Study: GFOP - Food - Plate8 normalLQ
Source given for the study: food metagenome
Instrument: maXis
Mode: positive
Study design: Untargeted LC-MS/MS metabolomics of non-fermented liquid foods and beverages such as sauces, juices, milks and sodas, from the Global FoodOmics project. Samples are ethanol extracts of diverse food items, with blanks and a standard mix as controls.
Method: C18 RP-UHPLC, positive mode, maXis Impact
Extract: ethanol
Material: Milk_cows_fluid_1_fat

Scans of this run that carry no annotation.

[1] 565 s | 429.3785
mass/charge | Height
:-: | :-:
163.078 | 7
163.113 | 9
164.084 | 17
165.093 | 100
166.096 | 8
177.094 | 9
177.129 | 5
191.109 | 9
205.126 | 9
429.376 | 8

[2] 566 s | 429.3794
mass/charge | Height
:-: | :-:
135.081 | 4
163.113 | 9
164.080 | 9
165.093 | 100
166.097 | 9
177.092 | 9
191.109 | 11
205.126 | 14
219.140 | 8
429.377 | 10

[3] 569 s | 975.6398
mass/charge | Height
:-: | :-:
307.268 | 20
365.111 | 100
366.116 | 12

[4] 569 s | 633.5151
mass/charge | Height
:-: | :-:
127.114 | 5
383.322 | 15
384.326 | 5
405.302 | 8
411.353 | 12
433.333 | 7
467.416 | 12
468.421 | 5
489.399 | 6
633.515 | 100

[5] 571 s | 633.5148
mass/charge | Height
:-: | :-:
383.321 | 12
384.324 | 4
405.303 | 6
411.352 | 9
412.356 | 4
433.336 | 5
467.415 | 10
468.419 | 4
489.398 | 7
633.515 | 100

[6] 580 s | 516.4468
mass/charge | Height
:-: | :-:
114.094 | 10
137.096 | 4
151.077 | 9
165.093 | 100
166.096 | 12
175.147 | 35
176.151 | 6
191.109 | 7
191.141 | 16
205.119 | 5

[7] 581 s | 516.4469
mass/charge | Height
:-: | :-:
114.091 | 8
137.100 | 9
165.062 | 5
165.093 | 100
166.097 | 14
175.146 | 45
191.109 | 5
191.142 | 30
205.125 | 8

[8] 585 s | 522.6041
mass/charge | Height
:-: | :-:
165.094 | 100
166.097 | 10
191.142 | 84
192.145 | 9
522.605 | 22

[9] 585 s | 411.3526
mass/charge | Height
:-: | :-:
109.103 | 100
110.106 | 9
184.071 | 11

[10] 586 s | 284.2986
mass/charge | Height
:-: | :-:
135.047 | 5
201.056 | 11
230.881 | 7
266.286 | 16
267.286 | 9
284.298 | 100

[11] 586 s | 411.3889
mass/charge | Height
:-: | :-:
71.086 | 6
81.076 | 5
83.088 | 5
109.103 | 100
110.107 | 19
125.002 | 5
127.108 | 5
184.070 | 15
186.224 | 4
264.265 | 6

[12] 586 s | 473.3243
mass/charge | Height
:-: | :-:
165.091 | 7
172.117 | 4
249.071 | 23
305.134 | 48
306.135 | 10
361.197 | 100
362.200 | 24
417.259 | 22
418.263 | 5

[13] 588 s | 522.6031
mass/charge | Height
:-: | :-:
165.093 | 100
166.097 | 10
191.141 | 90
192.143 | 8
205.125 | 4
522.603 | 24

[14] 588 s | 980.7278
mass/charge | Height
:-: | :-:
133.088 | 13
263.240 | 13
282.284 | 8
306.283 | 13
307.267 | 100
308.271 | 25
309.281 | 24
365.110 | 25
366.113 | 15
980.723 | 26

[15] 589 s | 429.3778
mass/charge | Height
:-: | :-:
149.098 | 7
163.113 | 11
164.084 | 19
165.093 | 100
166.096 | 11
177.094 | 13
191.108 | 10
205.125 | 17
219.141 | 7
429.378 | 11

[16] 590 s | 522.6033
mass/charge | Height
:-: | :-:
88.078 | 4
165.093 | 100
166.097 | 11
191.142 | 88
192.144 | 8
522.605 | 25

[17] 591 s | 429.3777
mass/charge | Height
:-: | :-:
149.098 | 5
163.114 | 12
164.085 | 14
165.093 | 100
166.097 | 9
177.094 | 11
191.109 | 11
205.125 | 14
219.142 | 6
429.380 | 13

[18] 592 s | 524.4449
mass/charge | Height
:-: | :-:
88.078 | 5
165.093 | 100
166.097 | 13
191.141 | 98
192.144 | 9
205.125 | 4
522.603 | 26

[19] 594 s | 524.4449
mass/charge | Height
:-: | :-:
165.093 | 96
166.097 | 11
191.142 | 100
192.145 | 11
205.126 | 4
522.604 | 31

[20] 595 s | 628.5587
mass/charge | Height
:-: | :-:
109.103 | 15
183.178 | 30
355.289 | 100
356.290 | 20
383.320 | 77
411.352 | 88
412.355 | 23
467.414 | 46
495.449 | 76
496.447 | 35

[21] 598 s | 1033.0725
mass/charge | Height
:-: | :-:
89.062 | 5
133.088 | 12
165.092 | 4
175.147 | 4
195.127 | 5
245.229 | 4
263.242 | 8
307.266 | 100
308.270 | 19
309.278 | 6

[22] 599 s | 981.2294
mass/charge | Height
:-: | :-:
133.088 | 11
177.114 | 6
245.229 | 7
263.240 | 10
306.282 | 7
307.267 | 100
308.270 | 20
309.282 | 21
979.717 | 9
981.226 | 36

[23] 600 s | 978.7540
mass/charge | Height
:-: | :-:
133.089 | 11
245.230 | 7
263.240 | 11
307.267 | 100
308.270 | 24
309.281 | 22
365.109 | 53
976.021 | 11
976.357 | 9
976.691 | 7

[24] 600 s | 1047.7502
mass/charge | Height
:-: | :-:
133.088 | 13
177.114 | 7
191.141 | 68
192.144 | 8
263.240 | 10
307.267 | 100
308.270 | 19
619.512 | 18
620.512 | 9
1045.758 | 10

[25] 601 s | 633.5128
mass/charge | Height
:-: | :-:
200.237 | 4
355.288 | 13
377.271 | 9
383.322 | 6
411.353 | 10
433.332 | 4
495.447 | 10
496.450 | 4
517.427 | 8
633.514 | 100

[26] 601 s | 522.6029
mass/charge | Height
:-: | :-:
88.078 | 4
165.093 | 100
166.096 | 10
191.141 | 98
192.145 | 8
522.603 | 37

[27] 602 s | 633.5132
mass/charge | Height
:-: | :-:
200.238 | 7
355.286 | 11
356.299 | 5
377.265 | 6
383.318 | 5
411.356 | 11
433.327 | 4
495.450 | 7
517.428 | 5
633.514 | 100

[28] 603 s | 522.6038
mass/charge | Height
:-: | :-:
88.078 | 4
165.093 | 100
166.097 | 9
191.141 | 94
192.145 | 10
205.123 | 4
522.604 | 35

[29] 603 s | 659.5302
mass/charge | Height
:-: | :-:
184.072 | 9
355.287 | 9
356.293 | 7
377.274 | 5
437.373 | 6
459.358 | 5
521.459 | 10
523.468 | 5
543.449 | 9
659.531 | 100

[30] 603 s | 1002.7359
mass/charge | Height
:-: | :-:
133.087 | 10
245.229 | 5
263.241 | 8
307.267 | 100
308.270 | 23
309.280 | 9
365.109 | 10
1002.734 | 10

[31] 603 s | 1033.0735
mass/charge | Height
:-: | :-:
89.062 | 7
133.087 | 11
177.115 | 6
245.229 | 5
263.242 | 10
307.266 | 100
308.271 | 24
309.277 | 5

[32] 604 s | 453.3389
mass/charge | Height
:-: | :-:
187.001 | 4
187.038 | 100
188.043 | 15
205.051 | 8
453.338 | 36

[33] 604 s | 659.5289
mass/charge | Height
:-: | :-:
165.095 | 7
184.077 | 5
307.265 | 6
355.287 | 14
377.272 | 10
437.371 | 8
521.460 | 7
522.471 | 7
543.440 | 9
659.530 | 100

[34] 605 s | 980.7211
mass/charge | Height
:-: | :-:
133.088 | 11
177.113 | 6
245.231 | 6
263.240 | 9
307.267 | 100
308.270 | 24
309.281 | 19
310.288 | 5
365.110 | 5
980.722 | 28

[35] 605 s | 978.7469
mass/charge | Height
:-: | :-:
133.087 | 11
263.241 | 10
307.267 | 100
308.270 | 18
309.283 | 22
310.285 | 7
365.110 | 30
976.022 | 9
976.360 | 10
976.688 | 7

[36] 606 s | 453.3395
mass/charge | Height
:-: | :-:
187.038 | 100
188.044 | 20
189.097 | 6
205.048 | 8
453.337 | 35

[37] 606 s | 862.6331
mass/charge | Height
:-: | :-:
165.093 | 15
264.271 | 100
265.274 | 23
282.282 | 17
307.267 | 20
438.508 | 13
502.506 | 17
520.514 | 77
521.519 | 32
844.625 | 17

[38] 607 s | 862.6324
mass/charge | Height
:-: | :-:
165.093 | 52
264.272 | 100
265.275 | 20
307.266 | 79
308.272 | 18
438.508 | 49
502.506 | 15
520.514 | 69
521.516 | 28
844.623 | 16

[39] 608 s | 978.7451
mass/charge | Height
:-: | :-:
133.088 | 10
245.228 | 8
263.240 | 13
307.267 | 100
308.269 | 22
309.281 | 21
365.110 | 17
975.685 | 8
976.019 | 11
976.358 | 12

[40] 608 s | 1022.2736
mass/charge | Height
:-: | :-:
133.088 | 10
245.228 | 5
263.240 | 10
307.267 | 100
308.270 | 19
309.280 | 7
1019.717 | 6
1020.049 | 11
1020.383 | 11
1020.718 | 6

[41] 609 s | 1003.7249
mass/charge | Height
:-: | :-:
133.088 | 11
177.115 | 6
245.228 | 5
263.239 | 8
307.267 | 100
308.271 | 23
309.281 | 7
365.109 | 14
1001.730 | 11
1003.733 | 6

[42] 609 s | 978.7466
mass/charge | Height
:-: | :-:
133.087 | 9
245.229 | 8
263.240 | 12
307.267 | 100
308.269 | 19
309.281 | 21
365.110 | 11
975.688 | 6
976.021 | 8
976.354 | 11

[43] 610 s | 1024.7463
mass/charge | Height
:-: | :-:
133.087 | 11
177.115 | 4
245.228 | 5
263.239 | 8
307.267 | 100
308.270 | 22
309.280 | 10
1020.720 | 5
1024.746 | 24

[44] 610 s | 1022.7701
mass/charge | Height
:-: | :-:
133.088 | 8
245.228 | 4
263.240 | 10
307.267 | 100
308.270 | 24
309.280 | 9
1019.716 | 6
1020.050 | 9
1020.382 | 9
1020.715 | 5

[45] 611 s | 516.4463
mass/charge | Height
:-: | :-:
114.093 | 10
165.093 | 100
166.096 | 10
175.147 | 34
176.149 | 7
191.141 | 25

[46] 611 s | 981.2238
mass/charge | Height
:-: | :-:
133.089 | 10
177.113 | 6
245.229 | 9
263.239 | 12
306.283 | 7
307.266 | 100
308.270 | 20
309.281 | 24
979.714 | 8
981.226 | 31

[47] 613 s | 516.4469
mass/charge | Height
:-: | :-:
88.079 | 4
114.093 | 8
165.093 | 100
166.097 | 11
175.146 | 39
176.151 | 5
191.141 | 26
205.125 | 4
299.128 | 4

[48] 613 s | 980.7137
mass/charge | Height
:-: | :-:
133.089 | 11
177.114 | 5
245.228 | 7
263.240 | 13
306.285 | 4
307.267 | 100
308.270 | 22
309.282 | 23
310.284 | 5
980.722 | 32

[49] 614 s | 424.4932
mass/charge | Height
:-: | :-:
149.096 | 7
163.109 | 7
165.093 | 58
177.092 | 7
191.109 | 9
205.121 | 7
219.136 | 4
365.106 | 7
424.493 | 100

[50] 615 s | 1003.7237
mass/charge | Height
:-: | :-:
133.088 | 13
177.114 | 4
195.126 | 5
245.229 | 6
263.240 | 10
307.266 | 100
308.269 | 23
309.279 | 8
365.109 | 8
1001.729 | 11

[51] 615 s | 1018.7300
mass/charge | Height
:-: | :-:
133.088 | 8
177.114 | 6
245.230 | 4
263.241 | 10
307.267 | 100
308.271 | 20
309.279 | 8

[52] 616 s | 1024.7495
mass/charge | Height
:-: | :-:
133.088 | 11
177.114 | 6
245.228 | 5
263.239 | 10
307.267 | 100
308.270 | 23
309.280 | 9
365.111 | 4
1024.747 | 23

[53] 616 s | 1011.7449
mass/charge | Height
:-: | :-:
133.087 | 12
177.114 | 6
245.230 | 5
263.240 | 9
307.267 | 100
308.271 | 21
309.279 | 6
1011.739 | 13

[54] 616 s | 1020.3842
mass/charge | Height
:-: | :-:
133.088 | 11
177.115 | 4
245.229 | 5
263.239 | 9
307.266 | 100
308.270 | 24
309.280 | 10
1020.380 | 9

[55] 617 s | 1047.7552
mass/charge | Height
:-: | :-:
133.087 | 10
177.114 | 6
191.141 | 37
263.241 | 12
307.266 | 100
308.270 | 26
309.280 | 7
619.511 | 10
1045.750 | 11
1047.761 | 6

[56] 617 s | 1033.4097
mass/charge | Height
:-: | :-:
133.088 | 13
177.115 | 7
245.230 | 6
263.240 | 10
307.267 | 100
308.270 | 23
309.277 | 5

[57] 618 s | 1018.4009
mass/charge | Height
:-: | :-:
133.088 | 9
177.114 | 5
245.229 | 6
263.240 | 8
307.266 | 100
308.270 | 22
309.281 | 7

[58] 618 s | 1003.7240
mass/charge | Height
:-: | :-:
133.088 | 9
177.114 | 5
245.232 | 6
263.241 | 6
307.267 | 100
308.270 | 23
309.281 | 7
365.110 | 5
1001.728 | 9
1003.738 | 5

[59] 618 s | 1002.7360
mass/charge | Height
:-: | :-:
133.087 | 10
177.113 | 5
245.228 | 5
263.239 | 10
307.266 | 100
308.270 | 22
309.280 | 10
1002.732 | 12

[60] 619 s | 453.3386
mass/charge | Height
:-: | :-:
165.093 | 4
187.038 | 100
188.045 | 21
205.051 | 8
453.339 | 64

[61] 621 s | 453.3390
mass/charge | Height
:-: | :-:
187.039 | 100
188.044 | 17
205.052 | 8
453.339 | 55

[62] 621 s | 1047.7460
mass/charge | Height
:-: | :-:
133.087 | 9
177.114 | 5
191.141 | 33
245.228 | 5
263.240 | 8
307.267 | 100
308.269 | 24
309.278 | 7
619.510 | 9
1045.756 | 13

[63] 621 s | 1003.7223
mass/charge | Height
:-: | :-:
133.087 | 11
177.114 | 4
245.231 | 6
263.240 | 9
307.267 | 100
308.269 | 19
309.277 | 9
1001.729 | 11
1003.735 | 5

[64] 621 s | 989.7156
mass/charge | Height
:-: | :-:
133.088 | 15
177.115 | 5
245.230 | 6
263.240 | 9
307.267 | 100
308.270 | 23
309.279 | 9

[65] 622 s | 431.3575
mass/charge | Height
:-: | :-:
151.077 | 14
164.085 | 13
165.059 | 9
165.093 | 100
166.095 | 10
167.072 | 37
177.093 | 12
191.109 | 9
205.125 | 14
431.358 | 8

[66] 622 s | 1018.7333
mass/charge | Height
:-: | :-:
133.088 | 9
177.115 | 5
245.228 | 6
263.239 | 8
307.266 | 100
308.270 | 24
309.279 | 8

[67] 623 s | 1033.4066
mass/charge | Height
:-: | :-:
133.086 | 10
177.114 | 5
245.228 | 5
263.239 | 8
307.267 | 100
308.271 | 22
309.278 | 4

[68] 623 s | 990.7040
mass/charge | Height
:-: | :-:
133.088 | 12
177.114 | 7
245.229 | 5
263.240 | 8
307.266 | 100
308.270 | 21
309.280 | 8
988.719 | 8
990.700 | 13

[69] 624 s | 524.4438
mass/charge | Height
:-: | :-:
88.078 | 6
165.093 | 100
166.096 | 13
191.141 | 98
192.144 | 11
522.603 | 47

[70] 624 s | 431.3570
mass/charge | Height
:-: | :-:
151.077 | 13
164.085 | 11
165.058 | 11
165.093 | 100
167.072 | 48
177.092 | 12
191.108 | 12
205.124 | 12
429.376 | 8
431.357 | 10

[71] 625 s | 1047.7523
mass/charge | Height
:-: | :-:
133.087 | 11
191.141 | 27
245.228 | 6
263.241 | 7
307.267 | 100
308.269 | 27
309.279 | 8
619.510 | 7
1045.753 | 13
1047.766 | 7

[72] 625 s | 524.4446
mass/charge | Height
:-: | :-:
165.093 | 100
166.097 | 13
191.141 | 97
192.145 | 9
205.125 | 4
522.603 | 50

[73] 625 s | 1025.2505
mass/charge | Height
:-: | :-:
133.088 | 10
245.229 | 6
263.239 | 9
307.266 | 100
308.269 | 23
309.280 | 10
1023.742 | 11
1025.250 | 24

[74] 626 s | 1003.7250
mass/charge | Height
:-: | :-:
133.088 | 9
177.115 | 4
245.229 | 4
263.240 | 8
307.267 | 100
308.269 | 23
309.280 | 10
1001.726 | 9
1003.731 | 4

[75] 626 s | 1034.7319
mass/charge | Height
:-: | :-:
89.062 | 4
133.088 | 13
177.115 | 6
195.125 | 4
245.229 | 5
263.240 | 10
307.267 | 100
308.270 | 23
309.279 | 7
1034.724 | 13

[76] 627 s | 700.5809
mass/charge | Height
:-: | :-:
165.093 | 6
184.075 | 8
252.272 | 10
264.272 | 100
265.275 | 20
282.283 | 15
502.503 | 7
520.516 | 17
521.518 | 7
682.568 | 7

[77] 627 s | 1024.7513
mass/charge | Height
:-: | :-:
133.087 | 8
177.115 | 4
245.228 | 6
263.240 | 9
307.266 | 100
308.270 | 20
309.280 | 9
1020.717 | 5
1024.749 | 21

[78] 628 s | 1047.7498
mass/charge | Height
:-: | :-:
133.087 | 11
177.114 | 5
191.142 | 22
263.241 | 9
307.267 | 100
308.270 | 22
309.282 | 8
619.512 | 8
1045.752 | 13
1047.762 | 7

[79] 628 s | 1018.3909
mass/charge | Height
:-: | :-:
133.087 | 10
245.229 | 5
263.240 | 9
307.266 | 100
308.270 | 22
309.280 | 8

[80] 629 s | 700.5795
mass/charge | Height
:-: | :-:
165.093 | 22
184.074 | 40
252.273 | 15
264.271 | 100
265.275 | 22
282.279 | 16
307.267 | 13
520.514 | 23
521.519 | 11
682.566 | 9

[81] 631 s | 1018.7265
mass/charge | Height
:-: | :-:
133.088 | 9
177.114 | 5
245.229 | 5
263.240 | 9
307.266 | 100
308.270 | 21
309.279 | 10

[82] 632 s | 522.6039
mass/charge | Height
:-: | :-:
88.078 | 5
165.093 | 100
166.096 | 10
191.141 | 92
192.144 | 10
522.603 | 52

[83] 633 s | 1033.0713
mass/charge | Height
:-: | :-:
133.087 | 10
177.116 | 5
245.231 | 5
263.239 | 9
307.266 | 100
308.269 | 22
309.279 | 6

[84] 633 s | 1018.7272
mass/charge | Height
:-: | :-:
133.088 | 8
245.229 | 5
263.240 | 8
307.266 | 100
308.270 | 22
309.278 | 6

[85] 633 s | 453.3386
mass/charge | Height
:-: | :-:
187.039 | 100
188.042 | 11
205.049 | 8
453.338 | 15

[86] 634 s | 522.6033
mass/charge | Height
:-: | :-:
165.093 | 100
166.096 | 11
191.141 | 95
192.144 | 9
522.603 | 58

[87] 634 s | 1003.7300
mass/charge | Height
:-: | :-:
133.088 | 9
177.115 | 4
245.229 | 6
263.239 | 8
307.266 | 100
308.270 | 20
309.278 | 9
1001.726 | 9
1002.229 | 11
1003.735 | 6

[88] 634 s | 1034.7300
mass/charge | Height
:-: | :-:
133.088 | 10
245.229 | 4
263.239 | 8
307.266 | 100
308.269 | 19
309.277 | 6
1034.723 | 12

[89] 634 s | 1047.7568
mass/charge | Height
:-: | :-:
133.087 | 10
191.141 | 21
263.240 | 10
307.266 | 100
308.270 | 25
309.278 | 9
619.512 | 7
1045.751 | 13
1046.256 | 17
1047.766 | 7

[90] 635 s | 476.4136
mass/charge | Height
:-: | :-:
151.077 | 38
165.092 | 35
167.072 | 100
177.092 | 15
179.073 | 17
193.087 | 19
207.104 | 17
217.124 | 15
431.356 | 90
432.360 | 26

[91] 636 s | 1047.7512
mass/charge | Height
:-: | :-:
133.088 | 11
177.116 | 5
191.142 | 22
263.238 | 8
307.266 | 100
308.270 | 24
309.278 | 8
619.509 | 6
1045.753 | 13
1047.766 | 8

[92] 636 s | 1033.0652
mass/charge | Height
:-: | :-:
133.087 | 11
177.114 | 4
245.228 | 6
263.241 | 8
307.267 | 100
308.270 | 23
309.277 | 6

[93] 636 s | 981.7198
mass/charge | Height
:-: | :-:
133.088 | 10
177.115 | 4
245.229 | 5
263.238 | 9
307.266 | 100
308.270 | 23
309.282 | 23
310.284 | 5
979.713 | 11
981.725 | 23

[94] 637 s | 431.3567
mass/charge | Height
:-: | :-:
137.062 | 14
151.077 | 40
165.057 | 24
165.093 | 87
167.072 | 100
177.093 | 11
189.093 | 13
193.088 | 17
207.103 | 17
431.357 | 17

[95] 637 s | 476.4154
mass/charge | Height
:-: | :-:
151.076 | 28
165.059 | 15
165.093 | 17
167.072 | 100
168.074 | 14
193.088 | 19
207.106 | 17
221.120 | 14
431.356 | 80
432.360 | 32

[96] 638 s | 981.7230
mass/charge | Height
:-: | :-:
133.087 | 12
245.228 | 9
263.240 | 14
307.267 | 100
308.270 | 20
309.281 | 23
310.286 | 5
979.716 | 14
980.218 | 15
981.725 | 27

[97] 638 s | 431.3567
mass/charge | Height
:-: | :-:
137.062 | 17
151.077 | 47
165.057 | 26
165.093 | 88
167.072 | 100
177.093 | 15
191.109 | 12
193.088 | 16
207.104 | 19
431.357 | 18

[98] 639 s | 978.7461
mass/charge | Height
:-: | :-:
133.088 | 9
177.115 | 5
245.230 | 6
263.239 | 9
307.266 | 100
308.269 | 23
309.281 | 27
310.283 | 6
976.019 | 8
976.351 | 8

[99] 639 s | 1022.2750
mass/charge | Height
:-: | :-:
133.087 | 9
245.229 | 6
263.240 | 8
307.266 | 100
308.271 | 22
309.281 | 9
1019.714 | 7
1020.046 | 9
1020.382 | 8
1020.715 | 6

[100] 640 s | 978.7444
mass/charge | Height
:-: | :-:
133.089 | 8
177.115 | 5
245.230 | 5
263.240 | 10
307.266 | 100
308.270 | 21
309.282 | 28
310.286 | 6
976.023 | 7
976.354 | 7

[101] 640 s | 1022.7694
mass/charge | Height
:-: | :-:
133.088 | 8
245.228 | 5
263.239 | 10
307.266 | 100
308.269 | 23
309.279 | 9
1019.708 | 6
1020.050 | 9
1020.379 | 9
1020.712 | 7

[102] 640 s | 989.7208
mass/charge | Height
:-: | :-:
133.088 | 9
177.114 | 5
245.229 | 7
263.239 | 9
307.266 | 100
308.270 | 21
309.281 | 6
989.721 | 10

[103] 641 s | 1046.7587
mass/charge | Height
:-: | :-:
89.061 | 4
133.087 | 11
177.114 | 4
191.142 | 13
245.230 | 5
263.238 | 9
307.266 | 100
308.270 | 22
309.278 | 6
1046.760 | 11

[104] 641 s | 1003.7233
mass/charge | Height
:-: | :-:
89.061 | 4
133.087 | 10
177.114 | 4
245.230 | 5
263.239 | 10
307.266 | 100
308.269 | 20
309.279 | 8
1001.727 | 10

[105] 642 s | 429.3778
mass/charge | Height
:-: | :-:
149.098 | 8
151.079 | 9
164.085 | 14
165.093 | 100
166.097 | 10
167.072 | 23
177.093 | 13
191.111 | 8
205.125 | 11
429.377 | 10

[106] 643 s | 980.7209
mass/charge | Height
:-: | :-:
133.087 | 9
165.091 | 4
245.227 | 7
263.240 | 11
307.266 | 100
308.270 | 21
309.281 | 25
310.283 | 5
980.722 | 33

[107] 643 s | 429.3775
mass/charge | Height
:-: | :-:
151.076 | 10
163.113 | 9
164.084 | 13
165.093 | 100
166.096 | 8
167.072 | 17
177.092 | 12
191.109 | 8
205.125 | 14
429.379 | 10

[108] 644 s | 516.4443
mass/charge | Height
:-: | :-:
114.094 | 9
137.097 | 6
151.075 | 5
165.093 | 100
166.096 | 13
175.146 | 36
191.110 | 7
191.141 | 32

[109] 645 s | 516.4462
mass/charge | Height
:-: | :-:
114.094 | 11
137.098 | 6
165.092 | 100
166.098 | 13
175.147 | 23
176.148 | 4
191.141 | 23
205.127 | 4

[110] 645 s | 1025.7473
mass/charge | Height
:-: | :-:
133.088 | 8
245.228 | 5
263.240 | 7
307.266 | 100
308.270 | 23
309.280 | 9
1023.739 | 11
1024.244 | 12
1025.752 | 17

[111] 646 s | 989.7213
mass/charge | Height
:-: | :-:
133.088 | 8
177.114 | 6
245.230 | 6
263.239 | 9
283.266 | 4
307.267 | 100
308.269 | 23
309.278 | 7
989.727 | 12

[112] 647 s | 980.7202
mass/charge | Height
:-: | :-:
133.088 | 9
245.229 | 6
263.239 | 11
307.266 | 100
308.269 | 20
309.281 | 26
310.285 | 6
980.721 | 34

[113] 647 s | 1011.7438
mass/charge | Height
:-: | :-:
133.088 | 9
177.115 | 5
245.229 | 6
263.239 | 8
307.267 | 100
308.270 | 22
309.277 | 6
1011.742 | 13

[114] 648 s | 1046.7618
mass/charge | Height
:-: | :-:
133.087 | 10
177.114 | 4
191.141 | 8
245.229 | 5
263.240 | 8
307.267 | 100
308.270 | 22
309.279 | 7
1046.760 | 14

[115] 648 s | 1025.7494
mass/charge | Height
:-: | :-:
133.086 | 6
177.114 | 5
263.239 | 7
307.266 | 100
308.269 | 20
309.280 | 10
1023.738 | 11
1024.241 | 13
1025.751 | 19

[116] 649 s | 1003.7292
mass/charge | Height
:-: | :-:
133.088 | 9
177.115 | 5
245.229 | 5
263.239 | 9
307.266 | 100
308.270 | 20
309.278 | 8
1001.725 | 8
1002.227 | 14
1003.739 | 7

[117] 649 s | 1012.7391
mass/charge | Height
:-: | :-:
133.088 | 9
245.229 | 5
263.240 | 8
307.266 | 100
308.269 | 23
309.279 | 8
1010.729 | 9
1011.238 | 8
1012.745 | 7

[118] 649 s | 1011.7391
mass/charge | Height
:-: | :-:
133.088 | 10
177.114 | 5
245.229 | 5
263.238 | 9
307.267 | 100
308.270 | 21
309.278 | 6
1011.741 | 12
